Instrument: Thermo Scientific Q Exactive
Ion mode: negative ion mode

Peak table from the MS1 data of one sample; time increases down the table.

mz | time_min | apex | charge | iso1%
817.536 | 3.05 | 6.6e5 | - | -
131.071 | 3.05 | 2.4e5 | - | -
841.536 | 3.05 | 3.9e5 | - | -
231.124 | 3.06 | 3.0e5 | - | -
793.536 | 3.06 | 2.2e5 | - | -
201.041 | 3.06 | 2.1e5 | - | -
151.040 | 3.06 | 2.3e5 | - | -
816.533 | 3.07 | 1.2e6 | - | -
146.867 | 3.07 | 2.4e5 | - | -
85.030 | 3.07 | 2.0e5 | - | -
885.550 | 3.07 | 1.8e5 | - | -
172.106 | 3.08 | 2.1e5 | - | -
131.035 | 3.09 | 2.6e5 | - | -
792.533 | 3.09 | 4.9e5 | - | -
103.040 | 3.09 | 4.5e5 | - | -
123.049 | 3.09 | 3.7e5 | - | -
144.870 | 3.09 | 2.7e5 | - | -
818.531 | 3.10 | 4.8e5 | - | -
77.015 | 3.10 | 1.9e5 | - | -
311.127 | 3.10 | 1.9e5 | - | -
83.050 | 3.10 | 1.8e5 | - | -
159.086 | 3.10 | 2.4e5 | - | -
88.004 | 3.10 | 2.0e5 | - | -
128.035 | 3.11 | 5.8e5 | - | -
219.088 | 3.11 | 3.1e5 | - | -
92.035 | 3.11 | 2.6e5 | - | -
108.029 | 3.11 | 2.4e5 | - | -
75.009 | 3.11 | 1.0e6 | - | -
198.954 | 3.11 | 2.9e5 | - | -
277.130 | 3.11 | 2.4e5 | - | -
105.038 | 3.12 | 2.0e5 | - | -
121.031 | 3.12 | 2.0e5 | - | -
134.047 | 3.12 | 1.9e5 | - | -
844.566 | 3.16 | 3.4e5 | 1 | 53
106.041 | 3.22 | 2.1e5 | - | -
116.072 | 3.23 | 6.5e5 | - | -
110.976 | 3.25 | 2.6e5 | - | -
130.087 | 3.26 | 1.1e6 | - | -
841.580 | 3.26 | 2.3e5 | 1 | 30
122.033 | 3.26 | 2.2e5 | - | -
864.577 | 3.27 | 2.5e5 | 1 | 56
138.020 | 3.27 | 2.3e5 | - | -
868.608 | 3.28 | 1.8e5 | 1 | 52
840.577 | 3.28 | 4.2e5 | - | -
816.576 | 3.28 | 2.0e5 | - | -
95.025 | 3.32 | 1.9e5 | - | -
71.014 | 3.34 | 1.2e6 | - | -
357.982 | 3.34 | 3.0e5 | - | -
461.991 | 3.35 | 2.3e5 | - | -
489.491 | 3.35 | 2.1e5 | - | -
490.490 | 3.37 | 2.0e5 | - | -
408.988 | 3.37 | 1.8e5 | - | -
252.942 | 3.38 | 1.9e5 | - | -
208.065 | 3.39 | 3.6e5 | - | -
330.919 | 3.42 | 2.7e5 | - | -
208.935 | 3.42 | 5.9e5 | - | -
117.056 | 3.42 | 2.9e5 | - | -
116.973 | 3.43 | 6.5e5 | - | -
118.970 | 3.43 | 2.2e5 | - | -
96.922 | 3.44 | 6.5e5 | - | -
210.932 | 3.44 | 2.6e5 | - | -
120.038 | 3.45 | 2.2e5 | - | -
179.038 | 3.47 | 4.0e5 | - | -
119.017 | 3.48 | 3.5e5 | - | -
94.981 | 3.49 | 4.5e5 | - | -
106.041 | 3.50 | 3.4e5 | - | -
179.038 | 3.50 | 4.3e5 | - | -
87.045 | 3.51 | 3.2e5 | - | -
129.005 | 3.52 | 2.1e5 | - | -
144.046 | 3.62 | 1.5e6 | - | -
135.045 | 3.64 | 4.5e5 | - | -
303.233 | 3.64 | 1.3e6 | 1 | 21
327.233 | 3.64 | 6.8e5 | 1 | 24
396.349 | 3.64 | 2.9e5 | 1 | 32
186.104 | 3.64 | 2.2e5 | - | -
130.066 | 3.65 | 2.7e5 | - | -
393.278 | 3.67 | 1.3e6 | 1 | 25
339.200 | 3.67 | 6.7e5 | - | -
282.252 | 3.68 | 5.3e5 | - | -
279.615 | 3.68 | 2.0e5 | - | -
325.185 | 3.69 | 1.0e6 | - | -
155.062 | 3.69 | 2.3e5 | - | -
83.025 | 3.69 | 2.3e5 | - | -
248.080 | 3.70 | 5.8e5 | - | -
321.238 | 3.71 | 1.9e5 | 1 | 28
311.169 | 3.72 | 1.1e6 | - | -
265.148 | 3.72 | 4.5e5 | - | -
106.041 | 3.72 | 2.1e5 | - | -
326.188 | 3.72 | 1.9e5 | - | -
115.921 | 3.72 | 1.9e5 | - | -
372.304 | 3.73 | 3.2e5 | - | -
769.503 | 3.73 | 2.8e5 | 1 | 48
257.240 | 3.73 | 1.9e5 | - | -
367.244 | 3.74 | 6.7e5 | 1 | 21
319.241 | 3.74 | 6.4e5 | - | -
297.153 | 3.74 | 5.9e5 | 1 | 18
395.275 | 3.74 | 4.5e5 | - | -
126.905 | 3.74 | 4.5e5 | - | -
421.227 | 3.74 | 2.2e5 | - | -
269.249 | 3.75 | 4.5e5 | 1 | 22
